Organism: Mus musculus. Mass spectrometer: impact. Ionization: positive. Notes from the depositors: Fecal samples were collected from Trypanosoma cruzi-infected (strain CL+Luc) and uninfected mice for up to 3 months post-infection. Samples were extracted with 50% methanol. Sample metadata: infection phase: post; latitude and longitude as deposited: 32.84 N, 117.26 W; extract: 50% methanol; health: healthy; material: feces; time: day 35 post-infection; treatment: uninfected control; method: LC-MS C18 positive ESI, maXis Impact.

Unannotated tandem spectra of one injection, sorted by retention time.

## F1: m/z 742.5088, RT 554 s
m/z (Th) | 117.0950 | 389.2520 | 438.2871 | 682.7903 | 739.4667 | 683.1278 | 447.2950 | 175.1379 | 688.4471 | 688.1141 | 157.1250 | 186.1282 | 133.0890 | 621.4232
I | 100 | 68 | 68 | 66 | 61 | 58 | 58 | 56 | 49 | 47 | 43 | 43 | 40 | 40

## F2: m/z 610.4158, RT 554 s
m/z (Th) | 117.0949 | 133.0896 | 175.1354 | 388.2510 | 447.2973 | 99.0857 | 389.2592 | 563.3856 | 355.0731 | 590.7211 | 115.0793 | 505.3344 | 313.1985 | 284.8258
I | 100 | 50 | 46 | 45 | 44 | 43 | 41 | 41 | 35 | 26 | 26 | 25 | 23 | 23

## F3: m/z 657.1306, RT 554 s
m/z (Th) | 654.4217 | 654.0844 | 654.7587 | 447.2954 | 634.7529 | 117.0959 | 115.0798 | 133.0902 | 99.0848 | 635.0875 | 175.1366 | 505.3339 | 389.2558 | 655.4360
I | 100 | 98 | 85 | 81 | 57 | 55 | 45 | 40 | 37 | 36 | 36 | 36 | 36 | 33

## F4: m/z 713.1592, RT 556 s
m/z (Th) | 117.0956 | 133.0896 | 653.4389 | 157.1259 | 389.2462 | 115.0779 | 710.1130 | 99.0852 | 563.3762 | 505.3389 | 710.4523 | 175.1364 | 658.7627 | 166.0934
I | 100 | 56 | 56 | 54 | 51 | 50 | 48 | 48 | 46 | 43 | 42 | 37 | 34 | 30

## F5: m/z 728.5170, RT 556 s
m/z (Th) | 117.0953 | 175.1371 | 157.1257 | 668.4532 | 726.8007 | 447.2926 | 563.3746 | 108.0904 | 115.0788 | 99.0847 | 233.1764 | 505.3312 | 133.0902 | 668.1144
I | 100 | 66 | 62 | 58 | 57 | 52 | 48 | 48 | 47 | 44 | 41 | 39 | 38 | 36

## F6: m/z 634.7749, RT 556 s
m/z (Th) | 632.1594 | 632.4114 | 117.0949 | 175.1375 | 447.2906 | 505.3330 | 87.0492 | 632.6539 | 631.9044 | 157.1264 | 389.2508 | 133.0893 | 563.3821 | 233.1783
I | 100 | 95 | 83 | 65 | 62 | 59 | 49 | 44 | 44 | 43 | 39 | 38 | 34 | 32

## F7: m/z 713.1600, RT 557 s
m/z (Th) | 117.0948 | 133.0903 | 115.0801 | 710.4587 | 621.4126 | 99.0850 | 157.1274 | 87.0487 | 175.1367 | 710.1146 | 709.4727 | 710.7818 | 233.1770 | 166.0936
I | 100 | 60 | 59 | 49 | 45 | 41 | 41 | 39 | 36 | 36 | 35 | 34 | 33 | 33

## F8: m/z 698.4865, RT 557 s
m/z (Th) | 696.4735 | 695.9695 | 696.2210 | 117.0955 | 695.7730 | 695.4443 | 696.7304 | 133.0896 | 696.1074 | 89.0639 | 99.0852 | 175.1383 | 389.2479 | 447.2862
I | 100 | 99 | 96 | 91 | 78 | 58 | 58 | 55 | 50 | 46 | 42 | 40 | 37 | 36

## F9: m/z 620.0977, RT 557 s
m/z (Th) | 540.0073 | 477.9924 | 117.0955 | 447.2988 | 558.0132 | 393.9761 | 475.9965 | 87.0480 | 133.0902 | 389.2516 | 563.3764 | 505.3324 | 157.1251 | 465.2744
I | 100 | 41 | 37 | 28 | 26 | 24 | 22 | 22 | 21 | 19 | 16 | 16 | 15 | 14

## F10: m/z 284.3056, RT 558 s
m/z (Th) | 84.0865 | 266.2837 | 83.0916 | 85.1055
I | 100 | 87 | 48 | 39

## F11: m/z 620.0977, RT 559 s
m/z (Th) | 540.0067 | 477.9878 | 558.0222 | 475.9917 | 393.9698 | 413.9764 | 447.2934 | 415.9734 | 455.9915 | 117.0949 | 505.3319 | 157.1258 | 541.0110 | 175.1355
I | 100 | 34 | 32 | 20 | 19 | 18 | 17 | 17 | 17 | 17 | 17 | 14 | 14 | 13

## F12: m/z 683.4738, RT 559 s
m/z (Th) | 681.0997 | 117.0957 | 133.0896 | 175.1360 | 680.7648 | 681.4352 | 447.2924 | 177.1163 | 389.2499 | 629.0965 | 115.0798 | 681.7258 | 87.0496 | 465.2718
I | 100 | 81 | 58 | 56 | 53 | 46 | 40 | 38 | 35 | 35 | 34 | 30 | 27 | 26

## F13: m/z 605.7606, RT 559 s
m/z (Th) | 389.2533 | 117.0944 | 175.1363 | 603.4038 | 447.2951 | 157.1250 | 133.0907 | 87.0488 | 363.2063 | 421.2466 | 505.3332 | 595.3683 | 537.3248 | 479.2897
I | 100 | 80 | 75 | 72 | 65 | 52 | 50 | 46 | 43 | 42 | 39 | 30 | 29 | 28

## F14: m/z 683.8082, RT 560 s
m/z (Th) | 680.7643 | 117.0950 | 681.4360 | 175.1361 | 681.7592 | 681.0901 | 133.0893 | 629.0974 | 115.0802 | 447.2932 | 99.0842 | 157.1281 | 87.0473 | 389.2567
I | 100 | 100 | 82 | 77 | 69 | 61 | 51 | 50 | 50 | 46 | 44 | 44 | 42 | 42

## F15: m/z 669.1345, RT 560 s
m/z (Th) | 117.0959 | 666.0886 | 666.4214 | 666.7593 | 175.1374 | 667.4149 | 435.2603 | 389.2553 | 133.0898 | 108.0910 | 447.2563 | 87.0499 | 115.0808 | 666.2147
I | 100 | 97 | 95 | 78 | 64 | 58 | 48 | 47 | 45 | 45 | 44 | 42 | 42 | 42

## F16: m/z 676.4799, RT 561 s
m/z (Th) | 673.7708 | 673.4383 | 674.1025 | 674.4373 | 117.0950 | 674.7748 | 115.0791 | 175.1370 | 133.0904 | 99.0860 | 361.2236 | 157.1257 | 447.2944 | 674.0154
I | 100 | 74 | 71 | 29 | 19 | 17 | 14 | 10 | 9 | 8 | 7 | 6 | 6 | 6

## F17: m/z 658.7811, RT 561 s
m/z (Th) | 655.4448 | 655.9567 | 117.0961 | 175.1366 | 133.0899 | 89.0645 | 389.2556 | 656.4561 | 177.1169 | 115.0787 | 87.0493 | 99.0839 | 439.2794 | 233.1804
I | 100 | 85 | 77 | 60 | 55 | 49 | 48 | 47 | 45 | 44 | 35 | 32 | 31 | 30

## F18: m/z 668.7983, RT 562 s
m/z (Th) | 117.0965 | 666.4230 | 175.1344 | 99.0844 | 666.7546 | 133.0898 | 87.0497 | 115.0793 | 666.0846 | 447.2928 | 157.1266 | 177.1165 | 665.4401 | 535.3491
I | 100 | 93 | 83 | 78 | 72 | 69 | 59 | 51 | 46 | 41 | 39 | 38 | 37 | 37

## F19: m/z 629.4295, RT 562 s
m/z (Th) | 117.0952 | 626.4311 | 389.2524 | 447.2930 | 99.0853 | 505.3347 | 87.0489 | 157.1264 | 605.7405 | 115.0784 | 175.1368 | 603.4061 | 233.1786 | 409.2637
I | 100 | 68 | 54 | 50 | 49 | 47 | 41 | 41 | 40 | 36 | 33 | 32 | 31 | 29

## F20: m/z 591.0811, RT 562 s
m/z (Th) | 588.1328 | 587.8798 | 117.0959 | 588.3832 | 589.4164 | 447.2921 | 108.0908 | 87.0484 | 389.2525 | 175.1363 | 505.3429 | 563.3671 | 89.0634 | 157.1250
I | 100 | 91 | 89 | 73 | 58 | 54 | 52 | 50 | 48 | 47 | 44 | 42 | 38 | 37

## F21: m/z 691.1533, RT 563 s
m/z (Th) | 688.1133 | 688.4443 | 668.7798 | 688.7803 | 117.0956 | 689.1162 | 175.1352 | 133.0910 | 505.3401 | 669.4400 | 669.1091 | 689.5203 | 389.2492 | 563.3781
I | 100 | 99 | 82 | 79 | 73 | 70 | 59 | 53 | 52 | 52 | 48 | 48 | 46 | 42

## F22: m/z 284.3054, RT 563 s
m/z (Th) | 266.2878 | 84.0856 | 70.0715 | 83.0913 | 98.1006 | 95.0891 | 97.1083 | 111.1191 | 238.8860 | 71.0925 | 282.2184
I | 100 | 70 | 57 | 32 | 30 | 28 | 27 | 24 | 23 | 22 | 20

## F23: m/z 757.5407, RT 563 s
m/z (Th) | 117.0953 | 563.3783 | 175.1371 | 447.2953 | 505.3327 | 389.2467 | 157.1259 | 99.0850 | 698.4585 | 737.4971 | 621.4193 | 115.0783 | 186.1259 | 754.5048
I | 100 | 93 | 80 | 79 | 79 | 68 | 57 | 55 | 53 | 49 | 48 | 47 | 41 | 41

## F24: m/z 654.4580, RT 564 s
m/z (Th) | 117.0950 | 651.4165 | 389.2518 | 175.1367 | 505.3329 | 652.0759 | 652.4176 | 133.0903 | 447.2905 | 157.1269 | 233.1772 | 87.0486 | 651.7496 | 115.0790
I | 100 | 83 | 80 | 78 | 68 | 66 | 58 | 48 | 47 | 47 | 47 | 41 | 40 | 39

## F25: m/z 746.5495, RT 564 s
m/z (Th) | 744.8466 | 117.0949 | 389.2539 | 447.2950 | 505.3366 | 621.4171 | 175.1366 | 679.4624 | 563.3747 | 737.5096 | 233.1781 | 157.1085 | 99.0853 | 157.1272
I | 100 | 22 | 20 | 17 | 16 | 14 | 13 | 13 | 13 | 11 | 9 | 9 | 8 | 8

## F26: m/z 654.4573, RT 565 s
m/z (Th) | 117.0954 | 175.1371 | 133.0910 | 447.2898 | 505.3326 | 651.4159 | 389.2575 | 99.0849 | 115.0792 | 87.0488 | 567.3373 | 313.1993 | 563.3776 | 621.4177
I | 100 | 86 | 73 | 62 | 57 | 53 | 49 | 49 | 46 | 39 | 38 | 37 | 35 | 33

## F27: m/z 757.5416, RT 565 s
m/z (Th) | 117.0957 | 389.2513 | 175.1360 | 447.2905 | 563.3765 | 157.1257 | 732.4836 | 505.3335 | 698.1353 | 115.0796 | 621.4249 | 732.8212 | 233.1787 | 702.4725
I | 100 | 63 | 62 | 56 | 50 | 46 | 43 | 39 | 38 | 36 | 36 | 30 | 30 | 30

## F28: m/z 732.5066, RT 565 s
m/z (Th) | 117.0954 | 175.1371 | 729.4868 | 108.0911 | 157.1259 | 729.0012 | 233.1798 | 115.0792 | 554.5180 | 87.0493 | 99.0855 | 133.0891 | 678.1144 | 447.2927
I | 100 | 80 | 61 | 57 | 56 | 56 | 49 | 49 | 47 | 46 | 44 | 38 | 37 | 33

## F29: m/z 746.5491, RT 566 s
m/z (Th) | 744.8458 | 117.0950 | 447.2930 | 389.2545 | 505.3372 | 175.1364 | 621.4216 | 563.3751 | 157.1243 | 737.5059 | 99.0852 | 679.4598 | 115.0803 | 233.1788
I | 100 | 18 | 18 | 17 | 16 | 15 | 15 | 14 | 12 | 9 | 9 | 9 | 8 | 8

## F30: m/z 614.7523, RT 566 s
m/z (Th) | 117.0958 | 447.2941 | 612.4199 | 505.3350 | 87.0486 | 133.0904 | 611.9283 | 611.4241 | 389.2559 | 99.0843 | 157.1260 | 175.1412 | 563.3715 | 313.2084
I | 100 | 81 | 59 | 55 | 52 | 52 | 50 | 49 | 48 | 44 | 35 | 32 | 29 | 28

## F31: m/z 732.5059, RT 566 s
m/z (Th) | 175.1366 | 117.0961 | 108.0905 | 157.1268 | 728.9971 | 87.0495 | 115.0795 | 99.0846 | 729.4960 | 233.1778 | 89.0646 | 563.3769 | 177.1145 | 678.1110
I | 100 | 93 | 64 | 58 | 55 | 54 | 52 | 50 | 48 | 45 | 40 | 39 | 34 | 34

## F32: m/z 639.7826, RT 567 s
m/z (Th) | 637.6816 | 637.4308 | 637.9345 | 117.0946 | 447.2942 | 175.1360 | 133.0900 | 523.3091 | 108.0901 | 87.0500 | 389.2557 | 157.1245 | 638.1814 | 115.0802
I | 100 | 65 | 53 | 44 | 41 | 38 | 34 | 34 | 31 | 29 | 29 | 24 | 23 | 22

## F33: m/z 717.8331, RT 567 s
m/z (Th) | 117.0949 | 715.1215 | 715.4599 | 175.1376 | 714.7865 | 133.0911 | 157.1271 | 115.0798 | 663.4385 | 447.2878 | 87.0487 | 698.4541 | 233.1786 | 391.2380
I | 100 | 74 | 70 | 69 | 69 | 60 | 48 | 40 | 40 | 37 | 36 | 35 | 34 | 32

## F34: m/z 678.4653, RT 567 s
m/z (Th) | 654.1032 | 117.0937 | 654.4397 | 99.0861 | 654.7706 | 115.0779 | 157.1251 | 175.1354 | 505.3369 | 675.4333 | 447.2997 | 625.0836 | 133.0914 | 313.1982
I | 100 | 99 | 98 | 60 | 59 | 56 | 53 | 50 | 44 | 44 | 43 | 43 | 42 | 42

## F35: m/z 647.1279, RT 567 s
m/z (Th) | 644.4183 | 644.0835 | 644.7496 | 117.0944 | 175.1366 | 563.3710 | 645.0885 | 505.3245 | 389.2426 | 645.4285 | 447.2936 | 115.0790 | 407.2298 | 645.4952
I | 100 | 89 | 58 | 51 | 39 | 39 | 38 | 38 | 36 | 35 | 34 | 28 | 25 | 24

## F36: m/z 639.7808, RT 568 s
m/z (Th) | 637.6845 | 637.4321 | 117.0956 | 637.9338 | 447.2953 | 175.1378 | 505.3344 | 638.1855 | 99.0850 | 389.2509 | 133.0914 | 87.0496 | 233.1777 | 331.2105
I | 100 | 88 | 65 | 55 | 52 | 41 | 40 | 37 | 37 | 32 | 30 | 27 | 26 | 26

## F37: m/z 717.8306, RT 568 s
m/z (Th) | 133.0911 | 117.0952 | 663.4362 | 715.1209 | 177.1154 | 99.0850 | 664.0963 | 157.1270 | 715.4560 | 714.7872 | 175.1341 | 663.1179 | 663.7675 | 447.2934
I | 100 | 89 | 84 | 80 | 79 | 75 | 73 | 71 | 71 | 69 | 69 | 61 | 55 | 52

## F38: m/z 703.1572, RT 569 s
m/z (Th) | 700.4509 | 117.0958 | 175.1373 | 700.1152 | 133.0895 | 700.7782 | 184.0759 | 115.0812 | 157.1261 | 648.1066 | 701.4291 | 177.1164 | 701.1202 | 667.4222
I | 100 | 91 | 67 | 66 | 61 | 52 | 45 | 41 | 39 | 38 | 37 | 37 | 37 | 35

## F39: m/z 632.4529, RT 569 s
m/z (Th) | 629.4110 | 629.7454 | 630.0799 | 117.0952 | 630.4161 | 447.2949 | 175.1364 | 389.2556 | 313.2025 | 563.3796 | 505.3320 | 115.0795 | 425.2674 | 99.0854
I | 100 | 85 | 75 | 52 | 45 | 41 | 38 | 36 | 31 | 25 | 25 | 22 | 20 | 19

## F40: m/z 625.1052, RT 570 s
m/z (Th) | 622.0299 | 623.0308 | 540.0050 | 477.9896 | 505.3344 | 558.0202 | 447.2895 | 117.0938 | 455.9887 | 393.9656 | 175.1370
I | 100 | 18 | 11 | 5 | 3 | 3 | 3 | 2 | 2 | 2 | 2

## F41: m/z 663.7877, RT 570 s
m/z (Th) | 117.0954 | 661.4442 | 639.7596 | 447.2978 | 175.1374 | 233.1788 | 639.4225 | 505.3369 | 115.0779 | 661.1791 | 99.0867 | 563.3724 | 660.4462 | 389.2568
I | 100 | 95 | 77 | 65 | 65 | 57 | 55 | 53 | 41 | 40 | 39 | 37 | 36 | 35

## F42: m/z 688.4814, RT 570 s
m/z (Th) | 685.4539 | 117.0952 | 684.9645 | 685.7123 | 685.2141 | 133.0900 | 685.7709 | 686.1014 | 175.1381 | 233.1774 | 685.9614 | 686.4468 | 108.0883 | 115.0796
I | 100 | 71 | 60 | 60 | 59 | 55 | 54 | 54 | 52 | 44 | 33 | 31 | 29 | 27

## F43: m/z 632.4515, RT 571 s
m/z (Th) | 117.0955 | 629.7454 | 447.2917 | 629.4094 | 630.0793 | 630.4108 | 175.1361 | 233.1782 | 389.2539 | 505.3332 | 133.0905 | 157.1069 | 629.0709 | 115.0804
I | 100 | 92 | 75 | 70 | 58 | 50 | 43 | 40 | 39 | 37 | 35 | 33 | 29 | 29

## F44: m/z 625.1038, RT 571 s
m/z (Th) | 622.0297 | 623.0328 | 540.0092 | 477.9904 | 558.0157 | 117.0943 | 455.9891 | 447.2929 | 393.9726 | 389.2542 | 175.1366 | 541.0080 | 475.9947
I | 100 | 17 | 12 | 5 | 4 | 3 | 3 | 3 | 3 | 2 | 2 | 2 | 2

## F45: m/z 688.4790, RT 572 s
m/z (Th) | 685.4651 | 684.9705 | 117.0946 | 685.2098 | 685.7642 | 87.0486 | 175.1377 | 685.9684 | 685.7182 | 686.1061 | 133.0908 | 99.0856 | 157.1271 | 115.0807
I | 100 | 94 | 59 | 52 | 41 | 39 | 38 | 38 | 35 | 31 | 28 | 28 | 28 | 20

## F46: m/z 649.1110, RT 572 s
m/z (Th) | 117.0950 | 175.1361 | 389.2533 | 447.2913 | 505.3347 | 624.7480 | 625.0828 | 563.3776 | 87.0507 | 621.4194 | 157.1269 | 647.4471 | 99.0831 | 133.0911
I | 100 | 99 | 96 | 96 | 95 | 83 | 82 | 78 | 52 | 51 | 47 | 47 | 46 | 42

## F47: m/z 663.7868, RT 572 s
m/z (Th) | 661.1772 | 661.4368 | 660.9279 | 117.0961 | 661.9415 | 447.2965 | 175.1372 | 661.6813 | 99.0850 | 133.0890 | 660.2034 | 389.2516 | 639.4278 | 87.0502
I | 100 | 85 | 73 | 41 | 40 | 34 | 30 | 28 | 27 | 26 | 26 | 25 | 23 | 19

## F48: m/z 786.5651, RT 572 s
m/z (Th) | 117.0955 | 175.1357 | 505.3321 | 563.3782 | 447.2946 | 727.1462 | 766.5078 | 732.1517 | 732.4850 | 389.2538 | 157.1073 | 621.4209 | 766.1691 | 99.0852
I | 100 | 90 | 61 | 54 | 53 | 50 | 50 | 49 | 47 | 43 | 42 | 42 | 40 | 40

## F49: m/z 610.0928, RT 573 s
m/z (Th) | 117.0937 | 447.2955 | 115.0804 | 175.1366 | 505.3397 | 157.1270 | 87.0485 | 389.2526 | 449.2772 | 331.2132 | 133.0897 | 563.3809 | 435.2559 | 410.2618
I | 100 | 89 | 56 | 56 | 55 | 55 | 49 | 48 | 44 | 44 | 41 | 40 | 35 | 34

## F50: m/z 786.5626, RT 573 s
m/z (Th) | 175.1366 | 117.0954 | 447.2946 | 505.3369 | 563.3776 | 621.4207 | 766.5096 | 389.2531 | 157.1255 | 766.8417 | 233.1789 | 737.4956 | 766.1749 | 115.0785
I | 100 | 99 | 77 | 76 | 68 | 61 | 60 | 59 | 51 | 49 | 49 | 45 | 44 | 44

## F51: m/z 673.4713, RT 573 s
m/z (Th) | 671.9366 | 117.0949 | 175.1361 | 671.0933 | 115.0783 | 157.1266 | 670.4517 | 389.2536 | 99.0851 | 670.7078 | 670.7593 | 671.4305 | 108.0918 | 670.1142
I | 100 | 69 | 59 | 37 | 34 | 30 | 29 | 28 | 27 | 27 | 24 | 23 | 22 | 20

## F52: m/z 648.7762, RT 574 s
m/z (Th) | 117.0948 | 175.1363 | 447.2864 | 389.2545 | 133.0899 | 625.0883 | 157.1256 | 624.7501 | 505.3354 | 497.3050 | 645.4299 | 646.6630 | 99.0867 | 563.3777
I | 100 | 58 | 48 | 46 | 44 | 42 | 41 | 38 | 37 | 31 | 31 | 30 | 28 | 28

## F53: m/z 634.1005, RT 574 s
m/z (Th) | 117.0954 | 175.1369 | 389.2516 | 505.3364 | 87.0489 | 447.2855 | 610.0764 | 133.0884 | 563.3745 | 108.0908 | 115.0802 | 621.4214 | 371.2427 | 631.6451
I | 100 | 87 | 75 | 63 | 50 | 49 | 47 | 43 | 41 | 39 | 37 | 36 | 35 | 35

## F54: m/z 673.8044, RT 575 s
m/z (Th) | 672.1859 | 671.9350 | 175.1373 | 115.0801 | 117.0949 | 87.0492 | 505.3290 | 670.4448 | 133.0897 | 671.4367 | 670.7597 | 670.7032 | 447.2936 | 108.0909
I | 100 | 45 | 41 | 39 | 38 | 25 | 22 | 22 | 21 | 21 | 21 | 20 | 20 | 20

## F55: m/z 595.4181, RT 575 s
m/z (Th) | 142.9423 | 117.0954 | 389.2498 | 447.2928 | 175.1375 | 157.1258 | 99.0842 | 108.0892 | 563.3735 | 233.1825 | 503.3213 | 592.1411 | 431.2663 | 506.3385
I | 100 | 91 | 84 | 79 | 72 | 52 | 50 | 46 | 43 | 41 | 40 | 37 | 37 | 35

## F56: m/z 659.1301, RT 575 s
m/z (Th) | 175.1370 | 115.0796 | 117.0949 | 389.2552 | 157.1267 | 656.0850 | 233.1772 | 447.2969 | 656.7605 | 505.3392 | 108.0914 | 593.3878 | 99.0845 | 656.4241
I | 100 | 88 | 85 | 79 | 69 | 56 | 50 | 48 | 48 | 48 | 43 | 42 | 41 | 41

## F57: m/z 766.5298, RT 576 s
m/z (Th) | 764.5280 | 764.1936 | 764.8625 | 117.0952 | 175.1366 | 157.1255 | 108.0909 | 233.1802 | 87.0491 | 115.0805 | 99.0849 | 166.1315 | 447.2936 | 137.1112
I | 100 | 73 | 72 | 22 | 15 | 15 | 12 | 12 | 9 | 9 | 7 | 6 | 6 | 5

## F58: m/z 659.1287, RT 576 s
m/z (Th) | 117.0958 | 175.1366 | 87.0495 | 447.2937 | 115.0798 | 108.0912 | 89.0634 | 639.4024 | 505.3344 | 133.0904 | 233.1781 | 389.2561 | 656.4249 | 157.1255
I | 100 | 87 | 64 | 58 | 48 | 48 | 47 | 47 | 46 | 45 | 40 | 38 | 37 | 37

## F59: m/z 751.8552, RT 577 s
m/z (Th) | 117.0953 | 175.1371 | 697.4534 | 697.7992 | 505.3377 | 133.0896 | 157.1243 | 698.1302 | 447.2907 | 737.4995 | 87.0481 | 233.1779 | 108.0902 | 99.0866
I | 100 | 68 | 43 | 43 | 40 | 40 | 40 | 38 | 37 | 36 | 35 | 34 | 33 | 32

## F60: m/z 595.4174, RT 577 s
m/z (Th) | 142.9420 | 447.2935 | 389.2516 | 117.0959 | 592.3801 | 103.0431 | 505.3362 | 489.2932 | 563.3779 | 115.0795 | 87.0494 | 431.2707 | 593.3878 | 547.3574
I | 100 | 76 | 73 | 51 | 40 | 36 | 36 | 34 | 33 | 33 | 32 | 31 | 31 | 30
